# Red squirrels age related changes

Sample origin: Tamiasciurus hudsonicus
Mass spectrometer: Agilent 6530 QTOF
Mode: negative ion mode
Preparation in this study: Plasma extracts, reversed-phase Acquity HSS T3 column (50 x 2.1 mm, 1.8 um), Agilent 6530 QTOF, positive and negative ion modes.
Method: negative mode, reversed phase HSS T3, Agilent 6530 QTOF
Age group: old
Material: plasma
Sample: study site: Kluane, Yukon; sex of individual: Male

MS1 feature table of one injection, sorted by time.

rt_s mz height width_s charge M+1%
88 186.043 1.8e3 5 - -
88 142.051 1.2e4 5 - -
88 197.807 2.4e3 24 - -
89 194.927 1.7e3 19 - -
89 197.023 2.1e3 10 - -
89 131.050 1.7e3 5 - -
90 173.009 3.3e3 8 - -
90 167.033 2.4e3 4 - -
90 145.059 5.5e3 5 - -
90 175.060 2.5e3 9 - -
90 181.036 1.9e3 3 - -
91 133.050 1.1e4 6 1 7
91 205.040 4.6e3 5 1 17
91 203.058 3.1e3 6 - -
91 204.085 3.1e3 14 - -
91 292.926 2.3e3 10 - -
91 310.149 3.7e3 10 - -
91 184.062 2.8e3 6 - -
91 250.037 2.4e3 6 - -
91 133.014 2.4e3 10 - -
91 113.021 2.2e3 8 - -
91 189.046 1.9e3 7 - -
92 256.116 6.7e3 12 - -
92 143.037 2.7e3 14 - -
92 229.070 1.1e4 7 1 14
92 73.030 9.7e3 5 1 5
92 243.064 3.0e3 5 - -
92 162.996 2.9e3 12 - -
92 175.063 2.6e3 3 - -
92 389.187 2.2e3 11 1 26
93 162.839 1.2e4 24 1 3
93 385.100 2.8e3 5 - -
94 239.022 3.2e3 8 - -
94 163.058 2.8e3 4 - -
94 174.077 6.5e3 7 - -
94 210.054 2.0e3 6 - -
95 359.099 4.9e3 5 - -
95 290.931 2.6e3 13 - -
95 323.098 2.2e3 10 - -
95 307.056 1.8e3 8 - -
